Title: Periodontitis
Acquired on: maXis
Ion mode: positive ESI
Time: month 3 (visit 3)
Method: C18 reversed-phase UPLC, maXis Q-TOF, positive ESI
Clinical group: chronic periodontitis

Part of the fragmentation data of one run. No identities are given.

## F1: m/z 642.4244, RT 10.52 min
158.971 2
172.114 3
234.085 2
284.302 2
288.924 1
327.171 2
466.479 2
466.533 2
471.109 2
472.128 2
506.849 2
573.412 2
576.189 1
634.710 3
639.359 2
639.425 4
639.538 1
642.423 100

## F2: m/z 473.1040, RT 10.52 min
95.912 6
116.053 17
128.149 5
172.117 41
173.116 7
207.984 5
288.028 6
358.065 6
365.228 6
469.537 4
470.574 5
471.104 100
473.103 71

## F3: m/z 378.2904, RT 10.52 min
112.029 24
149.012 28
168.146 26
323.231 34
341.269 27
342.238 30
355.074 20
359.246 19
360.237 19
378.292 100

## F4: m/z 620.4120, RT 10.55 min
94.067 4
226.948 3
429.528 3
617.465 5
618.402 5
618.438 6
618.510 4
620.412 100

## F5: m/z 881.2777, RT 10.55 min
47.046 4
116.055 6
172.117 28
173.119 7
206.058 4
208.077 4
268.029 5
286.032 14
288.023 7
471.105 100
471.183 4
472.110 25
473.102 93
474.103 20
475.097 17
476.107 5
797.682 5
877.572 4

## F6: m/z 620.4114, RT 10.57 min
158.971 2
166.090 2
288.926 3
341.246 2
341.304 2
424.822 3
428.766 2
439.281 2
482.265 2
493.482 2
494.500 1
515.801 3
617.455 3
618.398 2
618.486 2
618.876 2
620.412 100

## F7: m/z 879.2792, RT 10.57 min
116.053 16
172.116 27
217.103 12
288.025 11
381.290 10
468.568 7
471.108 100
472.111 11
473.104 71
474.105 19
475.099 9
500.813 12
521.218 5
786.726 6

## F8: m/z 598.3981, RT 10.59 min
265.157 2
294.329 1
296.125 2
411.806 2
550.403 2
591.256 1
592.037 2
595.369 1
595.886 2
596.393 1
598.396 100

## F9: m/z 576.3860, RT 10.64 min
172.120 2
312.118 2
330.899 2
371.167 2
378.810 3
392.854 2
410.868 2
411.766 2
460.816 3
533.246 2
534.848 2
541.862 3
555.641 2
572.051 3
573.388 3
573.439 2
574.382 2
576.385 100

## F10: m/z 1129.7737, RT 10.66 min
465.310 9
466.314 9
466.533 100
467.537 51
468.526 11
1129.785 33

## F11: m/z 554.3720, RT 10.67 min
239.235 3
240.093 5
245.159 5
378.290 3
512.856 3
550.625 4
551.341 3
551.631 44
551.875 4
552.409 4
552.519 5
552.636 8
554.370 100

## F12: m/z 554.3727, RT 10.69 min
466.857 2
537.021 3
543.379 2
543.884 2
551.344 2
551.627 7
552.355 4
552.552 2
552.644 2
554.372 100

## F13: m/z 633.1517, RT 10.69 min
251.080 5
494.498 7
495.513 5
512.626 9
546.417 6
598.397 9
598.889 9
599.391 5
606.903 7
630.445 6
631.438 6
633.151 100

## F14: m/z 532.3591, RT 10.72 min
259.945 3
329.243 4
342.376 5
465.218 8
494.096 3
499.807 5
529.407 8
529.898 5
530.370 12
532.359 100

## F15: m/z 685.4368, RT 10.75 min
262.260 4
323.215 3
329.241 14
330.244 6
359.246 4
403.277 4
437.305 4
504.479 3
532.870 5
540.528 6
542.528 6
607.497 5
625.508 3
648.130 4
666.521 4
682.514 3
682.566 8
685.435 100

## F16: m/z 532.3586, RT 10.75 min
329.240 13
397.235 4
465.222 12
529.393 9
529.492 4
530.370 5
530.390 8
530.437 6
532.356 100

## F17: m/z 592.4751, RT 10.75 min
104.106 23
124.999 16
130.153 14
131.083 13
166.062 9
184.073 13
240.933 9
307.253 18
339.256 10
358.218 10
479.265 35
531.388 9
547.144 10
589.433 14
590.402 16
590.591 19
592.473 100

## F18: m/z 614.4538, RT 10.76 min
138.057 4
164.994 5
168.062 3
264.264 3
283.830 3
329.243 100
330.246 9
331.246 6
343.215 4
371.101 4
463.298 3
555.381 5
556.367 4
612.379 3
612.413 3
614.453 19

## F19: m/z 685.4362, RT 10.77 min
184.073 10
251.257 5
263.254 7
280.263 6
297.121 5
329.241 14
330.240 6
402.289 5
486.475 6
504.466 8
532.359 4
540.525 10
607.488 5
620.522 5
681.553 5
682.545 9
683.496 5
685.434 100

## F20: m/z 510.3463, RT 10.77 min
201.084 5
465.320 4
471.108 5
507.320 5
507.390 9
508.469 5
508.579 29
510.345 100

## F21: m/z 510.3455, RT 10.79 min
140.069 4
306.164 4
357.167 4
422.742 4
499.354 4
507.863 2
508.379 4
508.581 35
510.346 100

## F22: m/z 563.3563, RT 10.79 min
151.075 9
177.087 7
179.073 11
197.083 17
215.084 7
239.093 7
279.086 10
336.145 5
392.208 9
405.259 7
411.738 7
532.358 10
560.387 28
561.389 21
563.355 100

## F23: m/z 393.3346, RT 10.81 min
329.239 11
341.255 4
359.234 4
391.216 3
391.286 5
391.319 5
391.777 5
393.334 100

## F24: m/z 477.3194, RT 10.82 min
133.097 3
153.056 7
365.188 5
367.247 3
380.825 3
439.120 2
474.323 3
474.821 3
475.100 5
475.284 2
477.320 100

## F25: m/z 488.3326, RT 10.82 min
240.924 4
324.221 3
488.332 100

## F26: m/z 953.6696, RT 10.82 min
467.558 4
591.500 13
591.558 5
592.495 10
949.567 5
951.536 6
953.672 100

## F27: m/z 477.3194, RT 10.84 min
153.051 3
154.062 2
172.097 4
341.235 3
365.193 3
433.343 3
435.248 2
439.138 2
474.358 3
477.320 100

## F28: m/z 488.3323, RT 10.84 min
158.965 5
212.146 6
240.931 5
331.259 6
416.891 6
443.809 5
486.405 7
488.334 100

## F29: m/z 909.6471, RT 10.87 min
226.947 7
283.014 3
393.330 5
466.527 3
909.648 100

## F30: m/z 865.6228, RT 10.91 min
248.074 3
326.069 2
355.250 3
393.341 4
477.317 10
478.326 4
725.480 2
738.513 2
754.743 2
779.527 4
819.580 2
862.504 5
863.543 2
863.629 2
865.623 100

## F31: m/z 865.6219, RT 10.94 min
184.069 4
197.086 3
241.111 3
284.872 3
329.235 4
382.305 3
387.170 3
466.532 6
477.313 7
479.329 3
490.816 2
529.769 3
780.672 3
781.532 4
862.562 4
862.633 4
863.480 3
865.622 100

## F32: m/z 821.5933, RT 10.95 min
158.084 5
158.179 5
184.071 4
220.038 9
256.066 4
274.073 6
326.302 10
330.874 5
355.263 11
451.352 4
534.523 16
552.536 40
553.535 9
716.838 5
753.567 6
819.276 5
819.507 5
821.594 100

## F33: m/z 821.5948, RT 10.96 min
155.165 2
158.081 5
184.072 3
220.036 12
266.282 4
274.066 3
284.299 3
326.302 3
327.302 3
423.308 2
475.359 2
534.523 3
552.531 36
553.543 10
554.542 3
763.511 3
819.500 4
821.594 100

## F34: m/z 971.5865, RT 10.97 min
329.239 16
617.511 9
857.437 10
858.453 21
859.468 18
869.514 13
870.525 9
881.483 15
895.486 10
896.501 31
897.516 100
898.513 57
899.527 25
916.524 12
954.567 9
968.582 9
969.568 13
971.585 68

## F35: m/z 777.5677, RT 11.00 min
184.074 5
301.141 5
302.158 5
385.225 4
389.228 4
390.277 4
391.281 6
392.289 5
393.295 17
393.334 15
394.344 5
395.310 4
409.243 5
413.264 12
419.342 4
432.273 5
495.302 5
777.566 100

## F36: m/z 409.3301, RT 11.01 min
131.000 2
189.004 1
250.218 2
253.310 2
259.176 3
262.276 2
301.144 5
342.248 2
351.251 1
352.267 3
369.269 1
371.169 2
388.294 1
406.268 2
406.314 3
406.821 1
407.328 1
409.329 100

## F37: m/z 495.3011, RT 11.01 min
226.954 3
288.923 3
318.289 2
356.899 2
382.836 2
400.842 3
450.815 1
455.126 1
455.368 2
457.130 1
492.771 2
495.299 100

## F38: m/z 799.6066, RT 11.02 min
171.002 1
189.014 3
301.142 11
302.146 1
409.328 20
410.333 14
411.338 3
413.266 100
414.269 22
415.273 2
416.269 1

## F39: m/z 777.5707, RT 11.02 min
184.073 4
296.837 5
301.142 6
339.294 4
385.226 5
389.281 4
391.283 15
392.292 4
393.295 9
393.331 8
409.325 4
413.270 8
414.279 4
508.568 4
733.728 5
777.572 100

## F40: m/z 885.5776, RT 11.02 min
158.971 3
301.147 4
362.924 3
413.264 23
413.337 3
414.272 12
415.283 3
438.838 3
494.558 3
495.299 100
496.302 38
497.313 9
498.278 3
498.316 5
881.604 3
883.534 4
883.658 4
885.575 11

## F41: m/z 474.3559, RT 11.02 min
261.195 8
305.133 9
351.260 9
353.313 9
361.189 8
362.226 8
369.272 8
370.292 13
388.287 7
409.325 59
410.330 11
431.319 14
433.348 11
471.102 7
471.288 9
472.111 7
472.338 36
474.354 100

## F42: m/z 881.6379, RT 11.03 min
172.116 5
301.141 5
413.264 17
451.376 30
452.377 17
453.381 4
471.113 6
490.324 4
494.284 3
494.569 6
495.012 3
495.298 100
495.858 4
496.305 37
497.297 5
499.286 6
513.316 5
877.608 5

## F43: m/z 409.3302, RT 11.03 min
109.104 3
149.005 4
189.015 2
201.084 3
319.035 3
325.716 3
341.231 2
351.275 2
369.264 2
387.284 2
392.305 2
407.195 2
409.330 100

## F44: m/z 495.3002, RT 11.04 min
111.088 7
161.061 7
226.958 7
452.372 6
455.124 5
457.108 5
493.237 7
495.301 100

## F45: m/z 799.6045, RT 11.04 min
139.058 3
171.003 3
185.115 3
189.015 2
190.020 3
301.141 7
302.129 2
409.327 13
410.331 7
411.333 6
413.266 100
414.270 22
415.264 3
416.280 2
733.543 3
796.381 2

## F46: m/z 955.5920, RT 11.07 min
391.291 3
392.277 3
413.274 4
443.228 5
466.535 5
477.310 3
586.404 4
588.399 4
615.496 3
620.528 3
679.419 3
734.435 5
899.523 4
953.582 7
953.668 3
955.589 100

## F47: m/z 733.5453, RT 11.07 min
184.073 5
185.995 4
226.949 3
391.281 15
392.283 16
393.286 4
394.300 5
397.198 3
399.208 2
731.461 2
733.544 100

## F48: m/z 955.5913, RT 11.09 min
391.285 4
413.261 8
466.539 5
573.416 6
588.539 6
619.526 4
952.718 7
953.564 7
953.653 5
955.589 100

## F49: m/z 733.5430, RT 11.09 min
184.074 15
185.091 7
391.281 13
392.287 15
393.292 5
523.543 8
591.488 6
730.547 6
731.547 6
733.543 100

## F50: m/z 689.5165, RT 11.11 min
184.074 5
264.270 4
265.269 3
306.273 2
308.297 2
457.059 3
466.542 3
522.807 3
532.512 2
550.516 3
551.504 2
584.234 3
685.429 3
686.435 8
687.400 2
687.453 3
687.521 2
689.520 100

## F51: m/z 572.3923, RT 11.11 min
175.114 5
187.991 7
202.123 9
220.136 13
240.930 6
248.131 12
266.142 10
288.125 10
322.871 6
323.861 5
348.143 8
400.254 8
460.263 5
504.299 7
506.816 5
512.362 5
570.368 10
572.391 100

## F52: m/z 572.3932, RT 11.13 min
175.112 11
202.123 25
203.116 8
220.132 7
248.128 12
266.137 8
288.121 15
317.168 10
322.876 8
348.144 19
362.878 8
400.246 25
401.249 14
460.268 21
460.827 9
461.272 11
512.363 17
572.390 100

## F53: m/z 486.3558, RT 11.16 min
216.928 5
226.948 8
262.103 6
341.231 6
353.171 4
374.228 14
375.240 7
376.232 4
477.811 6
484.342 8
486.357 100

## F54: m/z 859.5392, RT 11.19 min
124.940 5
211.208 4
245.157 6
282.284 5
382.954 6
466.535 14
467.537 15
469.275 9
505.044 6
631.329 15
632.333 11
633.357 4
723.497 6
723.612 6
724.511 6
857.459 5
857.513 6
859.537 100

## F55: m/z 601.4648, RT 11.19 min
142.138 6
333.953 6
469.927 4
599.413 4
599.515 6
601.464 100

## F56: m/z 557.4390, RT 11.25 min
208.954 3
220.926 2
222.912 5
240.915 4
288.924 2
308.905 2
330.879 5
382.832 4
444.878 2
448.834 2
466.852 3
486.362 3
491.237 2
554.371 3
554.873 4
557.440 100

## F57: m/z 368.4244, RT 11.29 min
285.051 8
301.877 6
368.427 100

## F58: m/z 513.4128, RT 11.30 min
250.112 8
301.883 7
330.862 8
369.259 5
381.298 6
384.826 12
400.834 6
446.856 7
473.107 7
475.259 16
496.475 6
510.346 11
511.385 11
511.587 9
511.835 7
513.414 100

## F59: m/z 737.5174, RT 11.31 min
184.080 4
185.994 20
186.080 5
578.634 7
676.474 5
719.515 6
733.552 10
734.558 10
735.511 17
737.519 100

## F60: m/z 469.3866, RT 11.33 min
116.057 4
172.116 11
203.188 6
286.029 3
349.983 5
466.534 54
466.820 8
467.314 6
467.349 5
467.464 4
467.539 43
469.387 100
